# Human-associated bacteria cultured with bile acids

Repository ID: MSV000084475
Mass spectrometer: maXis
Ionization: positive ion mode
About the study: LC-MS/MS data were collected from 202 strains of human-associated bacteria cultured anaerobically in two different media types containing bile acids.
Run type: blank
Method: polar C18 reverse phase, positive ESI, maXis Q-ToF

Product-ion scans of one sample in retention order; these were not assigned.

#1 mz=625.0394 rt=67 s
331.9558 16
351.9615 12
393.9688 29
413.9751 19
415.9763 17
455.9868 15
475.9924 26
477.9901 56
540.0067 131
541.0073 20
558.0165 51
622.0294 999
623.0325 163

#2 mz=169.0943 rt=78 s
79.0525 105
80.9454 206
83.9789 103
84.9606 999
88.9509 63
88.9822 111
89.9407 162
98.0618 103
100.9427 48
106.9931 71
107.9503 61
115.0056 80
116.9691 105
122.0372 97
125.9621 42
131.0026 71
136.0334 67
140.9875 65

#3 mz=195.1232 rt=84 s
94.9827 73
95.0492 89
98.0613 78
100.9572 77
107.0506 605
107.9622 75
108.9768 71
109.0251 85
115.9545 73
117.0338 73
135.0444 999
136.0456 185
136.9309 58
141.1361 75
151.1214 70
155.0809 68
184.9557 96
189.0426 56

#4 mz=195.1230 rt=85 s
98.0588 163
100.0725 105
103.9773 93
107.0487 356
108.0498 87
118.9245 68
125.9627 86
135.0082 80
135.0433 999
138.9635 66
144.9674 76
149.0602 97
150.9905 82
162.9335 70
170.9423 97
186.9407 115
191.0829 78
192.9748 66

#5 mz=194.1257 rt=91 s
77.0383 49
84.9356 93
90.8994 75
96.9369 62
98.0621 122
107.0483 779
129.0127 93
135.0444 999
136.0483 129
136.9355 107
150.9750 82
154.9452 115
157.1203 109
178.9202 84
186.9314 84

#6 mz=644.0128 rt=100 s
230.9302 93
346.3950 207
379.8180 169
404.8451 93
417.3089 115
436.7675 136
476.9794 109
499.4922 186
504.7729 106
511.8397 96
540.0637 104
563.0806 87
586.7270 101
593.8501 96
603.0385 117
640.6539 98
641.9370 101
644.0085 999

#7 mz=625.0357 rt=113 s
269.9372 10
289.9412 12
331.9527 12
393.9699 32
413.9763 20
415.9730 23
455.9868 37
457.9814 12
475.9945 32
477.9872 62
540.0048 160
541.0084 22
558.0146 54
622.0294 999
623.0326 212

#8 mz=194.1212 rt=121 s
96.9884 76
107.0486 365
130.9101 69
131.0076 83
132.9264 57
134.8960 86
135.0434 999
136.0472 81
139.0713 57
145.0117 66
149.1143 90
154.0772 59
160.9083 71
167.9713 39
176.9327 69
181.9152 41
186.9308 39
194.1206 128

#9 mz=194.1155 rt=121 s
78.9986 54
82.9596 49
92.9006 44
100.9332 49
101.9514 44
107.0490 345
110.9393 54
118.9462 44
132.9222 50
134.9198 55
135.0444 999
136.0499 169
141.9726 54
167.9749 53
170.9588 63
174.9557 54
184.9426 53
194.1164 71

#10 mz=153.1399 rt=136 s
79.0558 89
84.0794 72
86.9962 102
90.9497 57
91.0601 97
93.0340 78
96.0816 132
110.0611 100
111.0922 55
113.9621 79
115.9453 95
135.0253 42
153.1381 999

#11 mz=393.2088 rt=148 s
84.0836 98
93.0709 71
95.0877 74
103.9782 101
170.9264 69
178.8932 63
185.0999 89
186.9281 141
194.9232 94
199.0978 81
214.0993 74
221.0680 62
290.8695 81
293.0263 83
304.0789 116
347.1894 67
377.1336 109
393.2113 999

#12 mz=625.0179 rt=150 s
393.9715 29
413.9774 19
415.9713 16
455.9866 22
475.9931 23
477.9877 38
540.0065 119
541.0097 15
558.0183 34
622.0292 999
623.0311 185

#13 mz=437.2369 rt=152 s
140.0627 82
159.0089 87
177.1069 111
188.0681 118
193.9509 101
226.8965 97
241.1327 122
242.9075 90
281.1619 104
287.9509 90
306.7858 87
310.1587 101
350.9467 108
363.4478 120
367.8648 92
369.0025 101
397.8093 167
437.2318 999

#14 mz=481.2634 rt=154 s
145.9989 102
157.0135 104
158.9314 120
160.9252 89
188.0335 104
196.9142 94
207.1229 87
210.9186 85
243.9426 120
260.9283 96
266.0815 91
288.9304 104
309.9899 104
310.9181 135
333.8784 113
361.1224 85
432.7191 109
481.2638 999

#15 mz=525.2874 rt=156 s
190.9274 59
209.0157 81
284.9777 85
288.1945 65
290.9044 98
292.0076 73
304.0084 92
324.8966 73
334.8942 71
339.1847 63
339.9310 73
342.9593 61
416.9914 104
436.0101 67
442.9057 49
448.8743 55
452.5430 90
525.2881 999

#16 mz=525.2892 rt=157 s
95.0611 67
197.1698 107
216.1365 85
230.1146 81
231.1210 76
232.9283 144
236.9517 111
243.0537 70
290.9187 104
298.9686 67
353.8544 94
358.8888 63
372.4391 87
384.9743 74
389.3597 85
425.0128 65
443.1145 122
525.2877 999

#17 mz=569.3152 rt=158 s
129.1031 63
203.0522 80
223.0921 87
281.0352 99
292.8904 89
298.8942 68
306.9361 97
337.0657 63
392.9489 93
408.8557 66
414.4118 63
423.0224 114
459.9260 76
477.9906 74
495.9290 68
566.3015 78
567.3304 64
569.3193 999

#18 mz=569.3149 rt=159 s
129.0984 82
152.0580 78
159.0900 87
213.9602 125
232.0898 91
270.1048 80
297.0636 105
314.1496 71
325.0184 67
340.1699 93
342.1631 102
359.1083 76
382.0483 78
410.4850 167
438.8996 85
490.7110 69
493.9736 76
569.3145 999

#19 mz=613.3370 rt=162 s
120.0817 107
136.0772 87
168.0821 129
333.1261 97
342.8864 122
358.8878 92
386.1615 97
402.9197 92
405.9687 119
410.8690 100
444.8210 90
446.9751 114
462.8625 105
511.0718 102
526.9347 122
534.8428 117
550.8776 124
613.3412 999

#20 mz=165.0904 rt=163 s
80.9190 74
84.9611 999
91.0519 78
102.9709 210
105.0495 138
108.0706 87
117.0003 82
122.0560 65
122.0857 104
124.0792 106
128.9878 54
136.0882 67
137.1057 95
159.9697 93

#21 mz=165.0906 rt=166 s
83.9309 116
84.9600 999
94.0382 62
101.9521 71
102.9702 71
103.0559 128
105.0456 43
110.0574 73
120.0825 126
120.9504 57
123.0935 189
129.0249 102
137.0281 61
139.1204 69
140.1284 80
145.0176 59

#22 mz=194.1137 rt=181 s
91.0559 78
98.9796 71
105.0696 123
107.0506 760
108.0520 69
109.0686 92
116.9939 45
120.0793 51
124.9956 66
135.0438 999
135.0658 185
136.0424 131
136.9303 80
137.0238 60
138.0752 51
150.9407 63
166.0170 46
167.9541 103

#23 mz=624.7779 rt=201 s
331.9540 24
393.9713 33
413.9749 21
415.9731 23
455.9853 20
475.9928 31
477.9891 52
540.0057 113
541.0085 23
558.0172 41
622.0281 999
623.0322 157

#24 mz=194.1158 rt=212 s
76.9289 42
82.9332 29
94.0650 34
98.0570 30
100.9550 47
107.0492 378
118.0357 33
134.0582 43
135.0445 999
135.1063 31
136.0489 129
145.9338 37
152.9488 32
159.0317 33
164.9327 29
169.0511 34
169.9102 37
188.9255 33

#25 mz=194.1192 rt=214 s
97.0083 42
98.0577 47
99.9874 31
100.9908 37
107.0506 511
108.0532 44
110.0721 46
113.9589 38
125.9354 45
132.0891 41
135.0450 999
136.0476 98
152.9596 34
154.0348 37
155.0755 42
171.0484 34
180.9163 40
194.1194 122

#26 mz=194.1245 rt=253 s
77.0395 48
80.9931 54
83.9397 75
94.0640 48
98.0597 66
104.9328 51
107.0493 999
110.9038 51
113.0761 71
119.0484 82
124.0514 54
135.0438 989
136.0469 178
136.9335 71
137.0503 78
137.0811 76
140.9986 57
158.9957 56

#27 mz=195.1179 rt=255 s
84.9561 75
94.9433 59
97.0639 73
107.0494 738
110.9430 85
116.9287 65
119.9634 83
124.9920 54
125.1649 81
131.9175 75
135.0440 999
136.0451 81
137.0488 73
138.9637 105
153.0860 77
177.1016 83
193.0509 105

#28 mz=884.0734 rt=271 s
90.9774 141
127.0867 154
130.1033 106
204.1191 159
217.0831 121
217.1361 106
263.0565 999
264.0567 519
265.0487 216
323.1342 103
475.9305 151
544.9453 118
593.3409 141
610.7467 111
644.0038 473
667.3778 171
689.4055 121
693.7150 186

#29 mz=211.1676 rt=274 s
81.0711 132
84.9595 999
86.0988 94
90.9013 162
95.0893 94
97.9925 132
98.0602 91
102.9730 81
111.0829 96
114.0600 61
114.0914 72
142.9664 73
157.0714 97
170.0571 61
171.0085 81
176.9530 62
183.1567 76
193.0786 79

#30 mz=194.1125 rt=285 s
80.0263 107
81.0686 77
107.0492 719
135.0427 999
148.0742 62
161.0713 85
175.0225 64
178.0798 68
194.1094 59

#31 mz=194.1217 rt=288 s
105.0047 66
107.0492 664
108.0545 66
109.9308 87
116.9947 92
121.0403 72
134.8197 66
134.9443 100
135.0444 999
136.0450 96
150.9742 104
153.1402 87
160.0911 94
162.0755 60
190.9657 49
191.9444 53
194.1203 349

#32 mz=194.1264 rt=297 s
77.0416 61
78.9239 63
81.0715 74
84.9580 56
97.9881 100
107.0498 999
135.0436 875
136.0472 167
137.1305 48
149.0865 128
154.9426 91
170.9044 54
176.0376 78
192.1161 78

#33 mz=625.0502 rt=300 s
289.9473 14
331.9519 21
393.9704 34
413.9771 21
415.9742 22
455.9859 19
457.9814 11
475.9914 17
477.9922 51
540.0063 120
541.0110 16
558.0153 34
622.0296 999
623.0332 181

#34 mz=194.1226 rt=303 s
79.0534 73
98.0995 43
100.9925 83
107.0505 572
112.9897 87
135.0444 999
136.0470 250
136.0680 92
164.8979 61
181.1184 96
192.0340 83

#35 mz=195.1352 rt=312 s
84.9596 64
85.9463 61
91.0528 157
107.0473 222
108.0510 85
135.0448 999
136.0473 85
136.9229 71
151.0616 62
174.9729 56

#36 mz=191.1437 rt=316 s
97.9921 69
102.9673 76
107.0494 999
107.0926 88
109.9315 60
123.9650 60
129.9498 90
130.0682 105
135.0452 483
148.0839 88
158.0219 83
159.9704 58
176.0257 58
185.0441 79

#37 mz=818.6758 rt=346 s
86.0978 124
90.9813 77
158.9625 64
171.1499 66
184.0746 999
184.8900 73
185.0741 124
216.1027 88
256.8837 77
312.1901 80
312.9031 100
394.3932 79
488.8735 113
564.9926 68
570.7637 66
644.6711 71
691.6177 79
740.9111 77

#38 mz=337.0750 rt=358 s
97.0658 96
97.0996 79
105.0717 89
121.1013 81
128.1436 86
130.9951 69
158.8867 86
222.9372 115
232.9275 72
239.1642 115
283.0288 81
288.9523 81
331.2126 113
335.1452 84
337.0759 999

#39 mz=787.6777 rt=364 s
82.9471 124
100.9473 82
140.0737 111
167.0059 82
174.9513 80
184.0725 999
184.0984 118
185.0760 95
226.9504 168
264.9351 97
434.8957 88
514.9678 78
537.7546 95
550.9871 99
604.5918 111
608.8185 76
671.0358 84
673.0170 105

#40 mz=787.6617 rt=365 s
128.9566 170
173.0021 126
177.0764 130
184.0720 999
185.0725 74
200.9531 128
242.9637 79
261.1461 102
265.2667 100
298.8641 107
321.9612 74
322.9458 75
367.0494 96
430.0184 77
484.8855 92
541.2561 81
605.5712 107
693.1893 81

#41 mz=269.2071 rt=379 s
85.1032 248
103.0159 207
169.0925 201
186.2227 999
204.1319 219
233.2255 260
244.1429 142

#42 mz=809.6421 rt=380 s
86.0989 93
158.9666 59
174.9521 89
184.0729 999
200.9500 110
226.9418 56
264.2662 63
340.8131 59
402.9889 58
540.8995 58
626.5828 92
627.5935 120
628.5903 83
669.6660 62
724.8215 52
750.5726 160
751.5801 72
806.9919 56

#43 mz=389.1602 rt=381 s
91.0532 197
172.0092 104
184.0750 114
211.0229 546
229.0322 599
229.0788 146
230.0342 80
231.0262 110
247.0438 999
247.2404 102
269.0386 224
287.0548 351
289.0416 119
305.0637 404
306.0625 231
307.0307 85
311.8214 95
323.0777 404

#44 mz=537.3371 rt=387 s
90.9766 50
97.0642 96
123.0807 60
132.1077 74
133.9921 55
157.9935 112
184.0757 53
200.9491 60
210.8893 66
252.8751 69
299.2927 50
343.1485 102
351.1655 63
366.3694 61
376.1182 77
402.8268 71
535.3319 127
537.3416 999

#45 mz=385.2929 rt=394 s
149.0427 45
161.1369 34
167.0599 45
179.1794 21
184.0750 22
184.8886 27
185.8923 29
207.0302 41
223.0641 208
223.1427 19
225.0436 306
267.0019 22
281.0478 37
283.0279 40
299.0635 213
328.3125 29
383.2797 28
385.2940 999

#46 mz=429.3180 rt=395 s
90.9770 150
91.0255 15
123.0811 15
142.0555 15
147.0690 19
158.9644 96
162.9090 15
193.0003 15
226.9576 52
275.1113 13
349.2026 11
365.8657 11
371.2215 15
381.2857 13
399.2000 13
411.3923 17
427.4714 14
429.3196 999

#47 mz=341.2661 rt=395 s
83.0853 57
84.0895 62
85.1008 79
86.0627 83
90.9752 60
103.0941 85
111.1199 77
112.0834 93
114.0918 65
123.1152 57
128.1059 60
135.1182 73
150.1352 132
219.0894 69
240.2307 70
309.1474 93
322.3228 69
341.2666 999

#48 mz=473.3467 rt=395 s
83.0503 32
90.9758 39
109.1006 33
132.9888 23
140.0671 24
190.0421 21
193.0219 26
200.9515 101
205.0837 42
224.8797 31
268.2944 23
283.2641 34
384.1003 27
402.2416 22
427.2395 30
464.3511 37
471.3350 82
473.3461 999

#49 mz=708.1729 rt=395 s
90.9778 71
128.9515 63
161.0184 80
164.9214 69
167.9806 91
182.9420 67
200.9517 123
226.9529 132
268.9962 93
276.1318 69
297.2706 91
311.0786 78
434.8226 61
462.0187 82
473.3729 67
479.0143 86
606.3018 89
708.1722 999

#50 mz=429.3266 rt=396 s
90.9771 999
123.0387 148
124.0211 144
158.9636 284
190.9705 123
226.9501 262
235.1313 178
237.1095 212
339.2175 135
341.0881 144

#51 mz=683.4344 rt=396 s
132.0965 66
140.0734 76
164.0815 87
167.0556 72
190.0602 96
218.9186 68
226.9509 66
264.9239 80
288.9023 76
306.1294 76
341.2484 63
345.2368 117
355.0705 74
355.2838 77
359.0155 77
520.8046 61
526.9470 63
683.4322 999

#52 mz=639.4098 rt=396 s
128.9578 112
132.9879 85
184.1058 85
184.8887 161
226.8696 69
228.9594 71
229.0728 69
252.8638 67
290.8528 83
299.0716 83
308.1784 87
320.8634 69
377.2419 149
382.2014 69
439.1811 67
585.1804 65
636.1191 60
639.4044 999

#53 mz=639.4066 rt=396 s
90.9781 81
200.9525 58
226.9586 52
242.9427 54
289.1072 63
301.1467 152
341.2234 60
344.7920 45
377.2444 46
391.0298 77
398.1244 47
573.2194 51
604.7831 51
636.4411 46
636.5638 54
637.1075 119
637.6311 50
639.4116 999

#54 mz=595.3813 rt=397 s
128.9558 78
184.8845 204
184.9806 70
191.0700 68
200.9508 118
204.8964 65
252.8766 212
273.1234 68
315.1789 70
320.8659 211
361.1960 102
437.1959 68
453.3469 68
462.9547 71
506.2251 71
563.8589 65
593.3738 88
595.3803 999

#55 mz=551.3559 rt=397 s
115.0768 67
174.9542 65
199.0947 77
221.0731 89
237.9840 49
263.1584 67
296.3307 72
300.8862 56
330.8492 100
345.2332 100
448.8009 56
465.2492 68
471.2755 89
525.1619 68
548.3791 49
548.5118 109
549.2380 53
551.3534 999

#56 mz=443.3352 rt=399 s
119.0862 31
128.9538 25
147.0698 27
177.1649 31
184.8932 37
285.8190 25
295.1266 27
302.8530 31
316.1768 30
357.1869 31
379.3399 26
381.2890 35
383.2600 23
413.8526 37
427.3103 34
441.3196 124
441.4295 27
443.3343 999

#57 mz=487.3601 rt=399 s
90.9762 29
103.0929 33
140.0674 42
158.9692 43
186.8927 36
203.9039 28
216.9177 30
228.2391 76
238.9289 31
284.2790 36
303.8604 32
321.2426 39
369.3391 36
484.4678 33
485.3079 45
485.3477 75
485.4638 50
487.3595 999

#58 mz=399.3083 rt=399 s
86.0975 47
124.9995 31
138.0911 48
178.1322 37
184.0731 156
184.8888 64
189.0129 38
193.1226 31
244.8540 30
251.1439 40
264.2722 83
265.2711 21
268.9732 29
352.3239 32
360.1670 35
397.2875 70
399.3063 999

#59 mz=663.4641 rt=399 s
132.9857 49
158.9686 103
190.9240 53
206.1250 46
226.9506 117
252.8552 49
280.9125 59
320.8674 105
324.1555 83
346.7927 53
360.8814 50
387.7480 49
404.7615 50
407.7610 49
437.1125 59
533.2296 49
660.5268 69
663.4645 999

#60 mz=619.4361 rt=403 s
274.9290 49
289.9452 82
311.9460 70
329.9561 72
331.9466 66
351.9574 87
353.9597 60
393.9722 137
413.9786 114
415.9702 142
455.9850 147
475.9932 117
477.9893 319
496.0001 57
540.0042 999
541.0112 89
558.0174 260
619.4437 574
